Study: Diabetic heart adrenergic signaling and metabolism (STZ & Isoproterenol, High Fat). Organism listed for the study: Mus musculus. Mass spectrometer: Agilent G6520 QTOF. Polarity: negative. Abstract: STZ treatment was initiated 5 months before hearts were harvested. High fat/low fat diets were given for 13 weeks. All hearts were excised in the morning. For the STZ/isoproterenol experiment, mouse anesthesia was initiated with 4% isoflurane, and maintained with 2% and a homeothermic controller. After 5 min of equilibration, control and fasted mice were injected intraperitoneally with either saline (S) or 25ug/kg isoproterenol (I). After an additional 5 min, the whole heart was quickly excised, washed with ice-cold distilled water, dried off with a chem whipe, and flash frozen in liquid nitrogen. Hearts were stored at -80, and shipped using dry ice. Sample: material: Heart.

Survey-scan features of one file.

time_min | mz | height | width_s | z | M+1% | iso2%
24.07 | 365.891 | 6.6e2 | 14 | - | - | -
24.08 | 332.916 | 8.7e2 | 27 | - | - | -
24.08 | 283.267 | 8.0e2 | 23 | - | - | -
24.08 | 461.277 | 6.9e2 | 12 | - | - | -
24.08 | 290.906 | 6.6e2 | 18 | - | - | -
24.13 | 358.885 | 5.8e2 | 6 | - | - | -
24.15 | 938.996 | 8.6e2 | 63 | - | - | -
24.15 | 268.904 | 8.2e2 | 29 | - | - | -
24.15 | 518.853 | 7.3e2 | 7 | - | - | -
24.15 | 316.887 | 7.0e2 | 13 | - | - | -
24.17 | 195.907 | 6.7e2 | 8 | - | - | -
24.18 | 173.076 | 6.6e2 | 63 | - | - | -
24.18 | 297.824 | 5.8e2 | 10 | - | - | -
24.22 | 426.018 | 1.0e3 | 8 | - | - | -
24.22 | 138.939 | 9.9e2 | 99 | - | - | -
24.22 | 283.263 | 9.7e2 | 27 | - | - | -
24.22 | 276.931 | 9.6e2 | 7 | - | - | -
24.25 | 380.904 | 1.0e3 | 27 | - | - | -
24.25 | 290.906 | 8.0e2 | 9 | - | - | -
24.25 | 235.923 | 6.7e2 | 50 | - | - | -
24.25 | 280.908 | 6.2e2 | 17 | - | - | -
24.27 | 152.938 | 7.6e2 | 26 | - | - | -
24.27 | 439.879 | 7.5e2 | 14 | - | - | -
24.32 | 230.915 | 9.9e2 | 17 | - | - | -
24.32 | 276.935 | 7.9e2 | 5 | - | - | -
24.32 | 461.271 | 7.6e2 | 16 | - | - | -
24.32 | 264.006 | 5.8e2 | 7 | - | - | -
24.33 | 293.892 | 1.4e3 | 102 | - | - | -
24.33 | 255.234 | 1.1e3 | 32 | - | - | -
24.35 | 398.861 | 9.3e2 | 19 | - | - | -
24.35 | 134.895 | 8.7e2 | 28 | - | - | -
24.35 | 176.979 | 5.8e2 | 15 | - | - | -
24.36 | 209.933 | 9.1e2 | 9 | - | - | -
24.38 | 290.900 | 7.9e2 | 16 | - | - | -
24.40 | 98.953 | 6.4e2 | 126 | - | - | -
24.40 | 297.824 | 5.9e2 | 21 | - | - | -
24.46 | 338.992 | 9.4e2 | 31 | - | - | -
24.46 | 489.279 | 6.6e2 | 54 | - | - | -
24.48 | 407.282 | 9.9e2 | 19 | - | - | -
24.48 | 487.287 | 7.7e2 | 13 | - | - | -
24.51 | 176.924 | 9.9e2 | 11 | - | - | -
24.51 | 177.041 | 8.5e2 | 16 | - | - | -
24.51 | 195.906 | 5.7e2 | 13 | - | - | -
24.53 | 514.946 | 7.4e2 | 10 | - | - | -
24.53 | 412.823 | 6.8e2 | 10 | - | - | -
24.56 | 439.874 | 7.8e2 | 18 | - | - | -
24.56 | 358.881 | 7.0e2 | 28 | - | - | -
24.56 | 365.892 | 6.3e2 | 7 | - | - | -
24.58 | 268.901 | 8.4e2 | 49 | - | - | -
24.61 | 397.868 | 1.2e3 | 18 | - | - | -
24.61 | 230.917 | 1.0e3 | 15 | - | - | -
24.63 | 850.127 | 1.3e3 | 14 | - | - | -
24.65 | 424.562 | 7.1e2 | 12 | - | - | -
24.66 | 407.280 | 9.3e2 | 33 | - | - | -
24.66 | 290.902 | 6.7e2 | 9 | - | - | -
24.66 | 332.914 | 6.3e2 | 5 | - | - | -
24.66 | 544.841 | 6.0e2 | 11 | - | - | -
24.68 | 276.934 | 8.3e2 | 27 | - | - | -
24.68 | 152.940 | 7.0e2 | 31 | - | - | -
24.68 | 134.972 | 6.0e2 | 13 | - | - | -
24.70 | 316.880 | 7.3e2 | 12 | - | - | -
24.70 | 379.916 | 6.0e2 | 6 | - | - | -
24.71 | 188.939 | 7.1e2 | 34 | - | - | -
24.71 | 439.879 | 5.8e2 | 16 | - | - | -
24.75 | 380.903 | 8.9e2 | 23 | - | - | -
24.75 | 176.980 | 5.9e2 | 9 | - | - | -
24.76 | 254.904 | 5.8e2 | 22 | - | - | -
24.78 | 461.276 | 7.2e2 | 31 | - | - | -
24.80 | 442.868 | 7.8e2 | 88 | - | - | -
24.81 | 294.891 | 1.2e3 | 42 | - | - | -
24.81 | 428.837 | 6.5e2 | 36 | - | - | -
24.81 | 441.874 | 6.1e2 | 16 | - | - | -
24.85 | 230.917 | 9.4e2 | 21 | - | - | -
24.86 | 311.909 | 1.1e3 | 15 | - | - | -
24.86 | 487.286 | 6.6e2 | 6 | - | - | -
24.88 | 798.091 | 1.4e3 | 17 | - | - | -
24.88 | 479.974 | 1.1e3 | 15 | - | - | -
24.88 | 362.051 | 9.1e2 | 14 | - | - | -
24.88 | 111.010 | 5.7e2 | 13 | - | - | -
24.90 | 541.974 | 1.1e3 | 7 | - | - | -
24.90 | 499.974 | 7.8e2 | 13 | - | - | -
24.90 | 533.813 | 6.2e2 | 27 | - | - | -
24.91 | 197.961 | 6.0e2 | 14 | - | - | -
24.93 | 475.843 | 1.3e3 | 22 | - | - | -
24.93 | 501.978 | 8.7e2 | 14 | - | - | -
24.93 | 424.008 | 8.6e2 | 14 | - | - | -
24.93 | 388.054 | 7.9e2 | 19 | - | - | -
24.93 | 691.974 | 6.4e2 | 68 | - | - | -
24.93 | 638.783 | 6.1e2 | 11 | - | - | -
24.93 | 280.902 | 5.9e2 | 16 | - | - | -
24.93 | 521.965 | 5.9e2 | 15 | - | - | -
24.95 | 597.973 | 1.3e3 | 13 | - | - | -
24.95 | 372.972 | 1.1e3 | 20 | - | - | -
24.95 | 594.777 | 9.6e2 | 24 | - | - | -
24.95 | 545.991 | 9.3e2 | 13 | - | - | -
24.95 | 967.001 | 6.2e2 | 144 | - | - | -
24.95 | 247.047 | 6.1e2 | 13 | - | - | -
24.95 | 366.907 | 5.8e2 | 10 | - | - | -
24.96 | 476.841 | 1.2e3 | 25 | - | - | -
24.96 | 158.925 | 1.1e3 | 13 | - | - | -
